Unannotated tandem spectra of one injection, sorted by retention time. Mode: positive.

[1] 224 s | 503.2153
120.079 <22%> 147.081 <16%> 173.129 <24%> 183.090 <26%>
184.075 <50%> 226.118 <17%> 229.096 <100%> 229.157 <25%>
230.107 <15%> 233.125 <21%>

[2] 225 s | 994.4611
261.123 <42%> 376.186 <100%> 377.189 <21%> 505.201 <14%>
506.193 <15%> 618.289 <36%> 619.272 <76%> 620.274 <22%>
879.394 <22%> 994.449 <46%>

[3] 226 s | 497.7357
116.070 <100%> 117.073 <12%> 136.076 <43%> 229.156 <13%>
230.075 <14%> 231.061 <11%> 233.127 <26%> 261.124 <20%>
358.136 <14%> 359.118 <15%>

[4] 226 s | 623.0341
393.970 <18%> 413.974 <12%> 415.972 <15%> 455.987 <20%>
475.993 <21%> 477.988 <47%> 540.005 <100%> 541.007 <11%>
558.015 <30%> 623.032 <99%>

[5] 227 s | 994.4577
261.123 <37%> 376.183 <100%> 377.193 <23%> 489.271 <21%>
506.176 <12%> 618.286 <29%> 619.274 <62%> 620.281 <23%>
879.390 <27%> 994.457 <59%>

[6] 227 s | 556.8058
217.131 <17%> 230.114 <100%> 231.113 <15%> 235.146 <11%>
244.134 <24%> 245.134 <11%> 263.142 <19%> 337.226 <13%>
360.189 <26%> 365.219 <21%>

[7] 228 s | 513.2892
171.149 <20%> 199.144 <10%> 227.102 <4%> 245.113 <100%>
246.117 <10%> 342.181 <13%> 427.269 <6%> 455.265 <18%>
456.267 <6%> 472.291 <9%>

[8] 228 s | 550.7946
136.076 <9%> 213.087 <9%> 217.134 <5%> 230.114 <100%>
231.116 <11%> 235.144 <17%> 245.130 <7%> 263.139 <8%>
337.224 <18%> 365.218 <17%>

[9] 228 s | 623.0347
393.973 <13%> 413.974 <8%> 415.973 <10%> 455.987 <16%>
475.992 <11%> 477.989 <27%> 540.008 <71%> 541.013 <10%>
558.015 <23%> 623.032 <100%>

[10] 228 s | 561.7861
136.076 <41%> 183.149 <12%> 217.134 <32%> 227.104 <14%>
230.114 <100%> 235.144 <53%> 245.123 <18%> 263.141 <20%>
337.225 <16%> 365.220 <19%>

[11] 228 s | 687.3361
212.102 <19%> 213.123 <22%> 214.125 <14%> 229.154 <100%>
230.110 <8%> 230.156 <19%> 288.121 <11%> 440.246 <43%>
441.242 <9%> 619.269 <11%>

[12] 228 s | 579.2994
132.104 <17%> 141.102 <8%> 181.138 <8%> 184.106 <7%>
229.154 <100%> 230.113 <25%> 230.156 <15%> 244.127 <18%>
245.115 <10%> 326.203 <7%>

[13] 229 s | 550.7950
136.076 <7%> 213.087 <12%> 217.134 <8%> 230.114 <100%>
231.117 <14%> 235.144 <14%> 245.128 <8%> 263.137 <9%>
337.224 <22%> 365.219 <19%>

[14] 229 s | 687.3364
212.104 <17%> 213.126 <4%> 217.082 <11%> 229.154 <100%>
230.158 <12%> 288.118 <11%> 440.250 <37%> 441.252 <8%>
534.225 <4%> 619.272 <5%>

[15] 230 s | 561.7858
136.075 <53%> 213.087 <15%> 217.134 <41%> 230.113 <100%>
231.118 <17%> 235.146 <45%> 245.126 <22%> 263.140 <24%>
337.225 <14%> 365.222 <21%>

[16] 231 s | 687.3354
212.104 <18%> 217.083 <12%> 229.155 <100%> 230.157 <15%>
288.119 <10%> 343.198 <4%> 440.250 <39%> 441.253 <9%>
534.223 <5%> 619.275 <4%>

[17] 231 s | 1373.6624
229.159 <6%> 440.203 <9%> 440.252 <19%> 441.255 <10%>
553.334 <9%> 706.318 <5%> 916.402 <5%> 934.405 <16%>
935.430 <7%> 1373.660 <100%>

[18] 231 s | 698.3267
189.086 <5%> 212.103 <8%> 217.081 <22%> 229.155 <100%>
230.110 <5%> 230.157 <13%> 270.110 <5%> 288.120 <13%>
289.125 <4%> 440.252 <17%>

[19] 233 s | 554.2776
116.071 <12%> 136.078 <12%> 213.087 <12%> 217.133 <8%>
230.114 <100%> 231.118 <23%> 235.142 <19%> 263.141 <9%>
337.227 <21%> 365.218 <12%>

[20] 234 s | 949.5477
213.123 <100%> 214.125 <11%> 239.110 <4%> 312.191 <10%>
326.201 <7%> 428.208 <5%> 653.355 <13%> 654.377 <4%>
844.486 <4%> 946.497 <5%>

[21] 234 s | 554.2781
116.070 <20%> 136.076 <22%> 183.153 <14%> 229.155 <19%>
230.112 <100%> 231.116 <15%> 235.143 <15%> 263.135 <11%>
337.228 <14%> 365.217 <15%>

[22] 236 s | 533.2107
116.070 <7%> 132.100 <7%> 146.028 <14%> 155.080 <8%>
199.130 <9%> 229.064 <28%> 229.155 <100%> 230.163 <8%>
277.065 <16%> 278.067 <8%>

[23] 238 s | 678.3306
212.104 <22%> 213.124 <43%> 229.155 <100%> 230.115 <14%>
230.156 <10%> 244.129 <11%> 309.147 <10%> 341.186 <10%>
440.246 <22%> 534.221 <12%>

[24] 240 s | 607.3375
116.069 <10%> 136.074 <12%> 213.158 <10%> 217.135 <12%>
229.158 <10%> 230.113 <100%> 231.117 <9%> 245.127 <9%>
337.227 <10%> 360.200 <10%>

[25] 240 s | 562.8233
171.149 <55%> 199.108 <32%> 199.144 <32%> 227.103 <58%>
245.116 <17%> 326.170 <20%> 342.181 <19%> 344.181 <100%>
345.184 <21%> 455.264 <34%>

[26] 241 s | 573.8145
171.149 <55%> 199.111 <9%> 199.144 <44%> 227.102 <19%>
230.113 <18%> 344.181 <41%> 426.216 <16%> 474.744 <100%>
475.245 <52%> 475.746 <18%>

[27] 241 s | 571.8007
171.149 <70%> 199.108 <14%> 199.144 <53%> 227.102 <29%>
230.113 <15%> 245.116 <10%> 344.181 <66%> 426.218 <15%>
474.745 <100%> 475.244 <43%>

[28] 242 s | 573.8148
171.149 <94%> 199.109 <15%> 199.144 <85%> 227.102 <22%>
230.113 <20%> 344.182 <56%> 426.215 <25%> 474.743 <100%>
475.245 <43%> 475.744 <18%>

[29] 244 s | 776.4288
229.160 <9%> 230.111 <20%> 245.113 <100%> 246.117 <10%>
331.159 <9%> 583.317 <12%> 626.346 <10%> 707.399 <12%>
725.423 <38%> 726.414 <18%>

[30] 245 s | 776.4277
230.113 <9%> 245.113 <100%> 246.113 <13%> 331.162 <9%>
583.326 <14%> 584.326 <7%> 626.344 <9%> 707.410 <10%>
725.422 <30%> 726.425 <21%>

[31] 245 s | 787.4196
213.122 <12%> 229.155 <9%> 230.113 <59%> 244.124 <9%>
245.114 <100%> 246.122 <11%> 331.166 <26%> 344.184 <10%>
725.413 <19%> 726.435 <13%>

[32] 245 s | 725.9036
215.134 <10%> 230.113 <15%> 244.133 <11%> 245.113 <100%>
246.119 <36%> 326.211 <10%> 344.176 <15%> 440.246 <11%>
624.364 <25%> 723.380 <12%>

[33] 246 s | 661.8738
101.071 <3%> 230.110 <3%> 245.114 <100%> 246.118 <12%>
342.178 <3%> 355.159 <4%> 397.242 <7%> 496.315 <10%>
497.318 <4%> 583.320 <9%>

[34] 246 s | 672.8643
229.156 <26%> 245.112 <100%> 246.116 <11%> 298.175 <17%>
397.241 <27%> 473.277 <66%> 474.288 <15%> 496.313 <16%>
497.308 <12%> 583.323 <11%>

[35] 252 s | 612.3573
171.148 <35%> 199.108 <25%> 199.144 <96%> 227.103 <48%>
245.114 <62%> 296.196 <13%> 298.211 <27%> 344.181 <100%>
345.183 <16%> 583.322 <42%>

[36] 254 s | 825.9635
227.102 <11%> 331.162 <9%> 344.181 <100%> 345.188 <20%>
583.331 <9%> 584.319 <8%> 627.360 <8%> 707.413 <13%>
725.420 <67%> 726.431 <29%>

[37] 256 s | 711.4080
199.107 <9%> 227.103 <26%> 326.178 <7%> 344.181 <100%>
345.184 <17%> 397.239 <9%> 472.245 <7%> 496.316 <17%>
497.309 <6%> 583.323 <16%>

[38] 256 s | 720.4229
199.103 <14%> 227.100 <27%> 245.112 <27%> 344.180 <100%>
345.187 <10%> 397.243 <14%> 398.244 <11%> 496.312 <25%>
508.284 <22%> 583.324 <18%>

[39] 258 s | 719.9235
169.135 <7%> 245.113 <100%> 246.119 <13%> 409.209 <20%>
508.274 <46%> 509.277 <14%> 583.324 <27%> 584.327 <13%>
607.351 <13%> 608.344 <14%>

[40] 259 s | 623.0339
331.953 <10%> 393.971 <24%> 413.977 <12%> 415.976 <14%>
455.989 <22%> 475.993 <19%> 477.990 <42%> 540.006 <91%>
558.016 <30%> 623.032 <100%>

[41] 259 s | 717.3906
245.114 <100%> 246.118 <10%> 342.181 <9%> 381.210 <9%>
409.210 <29%> 508.280 <32%> 509.280 <15%> 583.323 <33%>
584.324 <11%> 607.349 <13%>

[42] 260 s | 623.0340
393.972 <23%> 413.979 <12%> 415.973 <14%> 455.986 <20%>
475.992 <19%> 477.989 <34%> 540.006 <100%> 541.006 <12%>
558.015 <36%> 623.032 <89%>

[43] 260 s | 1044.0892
245.113 <100%> 246.118 <13%> 373.172 <12%> 374.169 <6%>
583.324 <11%> 584.331 <5%> 827.428 <38%> 828.432 <23%>
830.443 <4%> 1044.079 <6%>

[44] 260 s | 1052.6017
245.111 <100%> 246.119 <11%> 326.203 <7%> 360.187 <8%>
373.171 <16%> 583.325 <13%> 827.428 <20%> 828.440 <16%>
829.429 <13%> 901.758 <6%>

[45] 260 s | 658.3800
227.092 <9%> 229.160 <13%> 245.113 <100%> 342.182 <14%>
344.183 <15%> 367.274 <7%> 455.270 <13%> 583.322 <20%>
584.329 <12%> 638.346 <8%>

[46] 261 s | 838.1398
215.139 <11%> 244.135 <7%> 245.114 <100%> 355.163 <11%>
583.316 <10%> 584.322 <7%> 635.360 <8%> 653.361 <26%>
654.370 <15%> 827.437 <9%>

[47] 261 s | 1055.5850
229.123 <7%> 245.113 <100%> 246.117 <10%> 373.171 <21%>
583.351 <9%> 809.442 <8%> 827.431 <22%> 828.432 <14%>
980.163 <8%> 1053.567 <6%>

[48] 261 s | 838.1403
226.117 <6%> 244.125 <7%> 245.113 <100%> 246.113 <7%>
344.180 <12%> 583.327 <18%> 584.322 <8%> 653.361 <31%>
654.358 <11%> 827.420 <7%>

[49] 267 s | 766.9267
227.105 <19%> 344.183 <100%> 345.188 <16%> 409.209 <36%>
480.279 <15%> 508.277 <84%> 509.278 <24%> 583.322 <48%>
607.344 <62%> 608.347 <26%>

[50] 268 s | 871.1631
227.104 <17%> 344.182 <100%> 345.189 <14%> 346.195 <10%>
583.331 <25%> 584.338 <14%> 625.368 <11%> 653.364 <40%>
654.360 <13%> 654.391 <15%>

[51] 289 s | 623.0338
393.970 <18%> 413.977 <13%> 415.971 <16%> 455.987 <16%>
475.993 <20%> 477.988 <32%> 540.006 <100%> 541.010 <11%>
558.016 <34%> 623.032 <99%>

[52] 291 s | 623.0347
393.971 <18%> 413.976 <16%> 415.971 <15%> 455.986 <18%>
475.993 <18%> 477.986 <35%> 540.005 <100%> 541.008 <9%>
558.014 <30%> 623.029 <89%>

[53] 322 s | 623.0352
393.972 <19%> 413.976 <14%> 415.973 <15%> 455.989 <20%>
475.993 <18%> 477.990 <40%> 540.006 <100%> 541.004 <13%>
558.018 <34%> 623.031 <77%>

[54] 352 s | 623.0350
393.971 <19%> 413.976 <13%> 415.975 <14%> 455.987 <18%>
475.993 <20%> 477.989 <37%> 540.006 <100%> 541.005 <11%>
558.016 <33%> 623.031 <91%>

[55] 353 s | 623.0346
393.971 <19%> 413.977 <13%> 415.973 <14%> 455.988 <17%>
475.994 <23%> 477.989 <31%> 540.006 <93%> 541.012 <14%>
558.016 <24%> 623.032 <100%>

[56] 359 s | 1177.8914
357.278 <100%> 358.281 <27%> 359.284 <3%> 375.288 <35%>
376.292 <9%> 393.299 <5%> 785.591 <11%> 786.597 <6%>

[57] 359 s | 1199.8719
357.278 <6%> 415.281 <100%> 416.285 <26%> 417.287 <3%>
433.293 <26%> 434.295 <8%> 807.573 <20%> 808.576 <11%>

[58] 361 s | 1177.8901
339.269 <3%> 357.279 <100%> 358.281 <26%> 375.289 <37%>
376.293 <11%> 393.300 <5%> 749.567 <3%> 785.592 <10%>
786.598 <7%>

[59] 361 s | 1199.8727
357.277 <6%> 415.281 <100%> 416.286 <28%> 417.286 <6%>
433.293 <28%> 434.299 <7%> 807.574 <11%> 808.577 <6%>
809.584 <4%>

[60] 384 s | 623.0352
331.953 <11%> 393.972 <24%> 413.978 <16%> 415.975 <15%>
455.988 <24%> 475.993 <23%> 477.990 <33%> 540.007 <100%>
558.016 <36%> 623.033 <83%>

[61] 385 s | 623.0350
393.975 <19%> 413.979 <14%> 415.974 <17%> 455.986 <18%>
475.994 <20%> 477.991 <32%> 540.006 <100%> 541.008 <12%>
558.018 <36%> 623.033 <84%>

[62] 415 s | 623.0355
393.972 <23%> 413.976 <16%> 415.973 <15%> 455.988 <25%>
475.993 <25%> 477.990 <48%> 540.005 <100%> 541.002 <16%>
558.014 <32%> 623.028 <91%>

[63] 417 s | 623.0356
393.970 <19%> 413.976 <18%> 415.974 <14%> 455.990 <16%>
475.996 <20%> 477.991 <38%> 540.008 <100%> 541.009 <13%>
558.018 <32%> 623.031 <84%>

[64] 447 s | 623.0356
393.971 <23%> 413.976 <12%> 415.973 <17%> 455.986 <18%>
475.994 <23%> 477.990 <34%> 540.007 <98%> 541.010 <15%>
558.016 <30%> 623.031 <100%>

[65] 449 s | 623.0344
393.969 <19%> 413.980 <17%> 415.972 <13%> 455.985 <19%>
475.991 <18%> 477.989 <38%> 540.006 <88%> 541.010 <13%>
558.015 <36%> 623.032 <100%>

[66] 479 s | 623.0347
393.970 <17%> 413.974 <11%> 415.972 <15%> 455.992 <17%>
475.989 <20%> 477.988 <40%> 540.007 <96%> 541.006 <9%>
558.016 <28%> 623.032 <100%>

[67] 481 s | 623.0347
331.955 <13%> 393.972 <23%> 413.977 <16%> 455.986 <15%>
475.992 <28%> 477.988 <44%> 540.005 <95%> 541.006 <15%>
558.015 <35%> 623.029 <100%>

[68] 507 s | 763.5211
763.517 <100%>

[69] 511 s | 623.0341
331.954 <12%> 393.974 <23%> 413.978 <12%> 415.972 <12%>
455.988 <22%> 475.996 <19%> 477.990 <46%> 540.005 <100%>
558.016 <32%> 623.031 <94%>

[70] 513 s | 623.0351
393.972 <14%> 413.976 <12%> 415.971 <16%> 455.988 <18%>
475.996 <16%> 477.988 <37%> 540.007 <95%> 541.009 <14%>
558.019 <23%> 623.032 <100%>

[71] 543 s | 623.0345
393.971 <28%> 413.976 <15%> 415.973 <16%> 455.987 <20%>
475.992 <23%> 477.989 <40%> 540.006 <100%> 541.011 <12%>
558.016 <31%> 623.034 <100%>

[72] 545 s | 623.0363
393.969 <23%> 413.978 <18%> 415.974 <19%> 455.988 <14%>
475.992 <26%> 477.991 <34%> 540.006 <100%> 541.008 <13%>
558.018 <28%> 623.035 <98%>

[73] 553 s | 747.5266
390.909 <3%> 747.523 <100%>

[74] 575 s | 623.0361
331.955 <9%> 393.969 <21%> 413.975 <12%> 415.971 <12%>
455.988 <21%> 475.996 <22%> 477.989 <47%> 540.005 <94%>
558.015 <36%> 623.032 <100%>

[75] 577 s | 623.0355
393.967 <22%> 413.975 <15%> 415.970 <15%> 455.988 <14%>
475.995 <21%> 477.990 <39%> 540.005 <100%> 541.012 <18%>
558.019 <31%> 623.031 <99%>

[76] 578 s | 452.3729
189.019 <7%> 210.122 <3%> 301.140 <31%> 393.300 <4%>
413.265 <100%> 414.270 <15%> 431.276 <3%>

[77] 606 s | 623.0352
393.971 <20%> 413.976 <9%> 415.973 <13%> 455.988 <16%>
475.992 <19%> 477.990 <34%> 540.005 <97%> 541.011 <11%>
558.017 <27%> 623.032 <100%>

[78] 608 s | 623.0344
331.953 <10%> 393.969 <18%> 413.977 <14%> 415.972 <12%>
455.989 <18%> 475.994 <19%> 477.989 <37%> 540.006 <100%>
558.016 <32%> 623.032 <95%>

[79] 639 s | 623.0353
331.953 <11%> 393.972 <20%> 415.972 <13%> 455.989 <20%>
475.994 <23%> 477.989 <35%> 540.006 <98%> 541.011 <14%>
558.018 <34%> 623.032 <100%>

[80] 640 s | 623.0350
393.971 <19%> 413.975 <13%> 415.973 <13%> 455.987 <19%>
475.994 <20%> 477.988 <37%> 540.006 <100%> 541.011 <10%>
558.016 <36%> 623.031 <96%>

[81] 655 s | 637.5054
226.036 <3%> 241.046 <3%> 325.229 <10%> 326.234 <5%>
336.255 <4%> 637.501 <100%>

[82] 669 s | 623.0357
393.970 <22%> 413.978 <12%> 415.972 <10%> 455.986 <17%>
475.994 <15%> 477.990 <36%> 540.005 <84%> 541.009 <15%>
558.016 <28%> 623.033 <100%>

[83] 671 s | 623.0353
393.970 <16%> 413.980 <12%> 415.972 <15%> 455.987 <19%>
475.993 <20%> 477.990 <37%> 540.007 <100%> 541.006 <10%>
558.019 <32%> 623.033 <96%>

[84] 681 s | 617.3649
219.171 <100%> 220.175 <29%> 259.171 <21%> 335.117 <28%>
336.127 <66%> 337.125 <25%> 338.119 <30%> 355.115 <21%>
490.041 <22%> 615.584 <55%>

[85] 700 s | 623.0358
351.956 <10%> 393.971 <18%> 413.979 <14%> 415.974 <12%>
475.990 <17%> 477.992 <31%> 540.006 <100%> 541.006 <19%>
558.017 <25%> 623.031 <85%>

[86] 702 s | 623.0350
331.957 <13%> 393.971 <26%> 413.979 <19%> 415.973 <15%>
455.988 <19%> 475.991 <23%> 477.988 <67%> 540.011 <100%>
558.020 <34%> 623.039 <89%>

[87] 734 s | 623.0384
127.993 <41%> 145.999 <34%> 236.934 <42%> 281.010 <46%>
417.940 <38%> 475.989 <100%> 477.981 <62%> 540.003 <96%>
558.016 <85%> 577.971 <40%>

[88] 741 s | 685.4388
129.986 <7%> 135.004 <6%> 191.031 <6%> 217.987 <5%>
235.944 <5%> 359.044 <8%> 412.982 <7%> 481.183 <5%>
617.973 <6%> 685.435 <100%>

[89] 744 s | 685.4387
107.969 <2%> 176.066 <4%> 248.983 <2%> 526.983 <2%>
685.433 <100%>

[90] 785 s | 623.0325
155.019 <27%> 158.961 <37%> 204.968 <21%> 216.917 <31%>
226.946 <29%> 393.971 <23%> 458.994 <22%> 540.006 <73%>
558.012 <32%> 623.030 <100%>

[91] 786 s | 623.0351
158.962 <13%> 216.918 <24%> 226.947 <19%> 291.936 <16%>
393.973 <16%> 455.989 <13%> 475.996 <16%> 477.999 <37%>
540.000 <45%> 623.033 <100%>

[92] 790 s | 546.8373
90.976 <17%> 107.968 <12%> 158.966 <46%> 208.891 <11%>
216.923 <100%> 218.919 <52%> 226.952 <85%> 299.305 <14%>
309.326 <14%> 327.333 <18%>

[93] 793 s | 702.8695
90.977 <6%> 158.962 <17%> 226.950 <100%> 228.956 <3%>
294.943 <5%> 362.924 <18%> 430.909 <7%>

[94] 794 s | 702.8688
90.978 <3%> 158.965 <18%> 226.952 <100%> 227.956 <6%>
294.937 <6%> 362.930 <13%> 430.912 <11%>

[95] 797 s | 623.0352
200.950 <40%> 216.924 <20%> 226.952 <33%> 415.979 <25%>
455.995 <35%> 475.995 <31%> 477.995 <54%> 540.008 <100%>
558.019 <33%> 623.037 <100%>

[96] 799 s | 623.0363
289.941 <15%> 351.962 <15%> 393.971 <20%> 455.998 <20%>
475.995 <18%> 477.989 <32%> 540.005 <100%> 541.010 <17%>
558.017 <30%> 623.032 <98%>

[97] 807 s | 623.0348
393.970 <22%> 413.977 <12%> 415.973 <13%> 455.988 <14%>
475.992 <19%> 477.989 <42%> 540.007 <88%> 541.010 <12%>
558.015 <27%> 623.031 <100%>

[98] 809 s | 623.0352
331.957 <11%> 393.971 <21%> 415.975 <14%> 455.989 <13%>
475.993 <18%> 477.992 <33%> 540.007 <93%> 541.012 <14%>
558.016 <31%> 623.033 <100%>

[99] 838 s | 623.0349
393.969 <18%> 413.976 <10%> 415.974 <14%> 455.988 <16%>
475.993 <19%> 477.990 <38%> 540.006 <91%> 541.009 <12%>
558.018 <29%> 623.032 <100%>

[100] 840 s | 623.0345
393.970 <19%> 413.979 <15%> 415.970 <15%> 455.985 <17%>
475.994 <19%> 477.989 <36%> 540.006 <98%> 541.006 <13%>
558.014 <32%> 623.032 <100%>

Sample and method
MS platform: maXis
Setting: bioreactor
Treatment: Chenodeoxycholic acid
Time: 6 h
Study: Bile Acid Bioreactor Samples
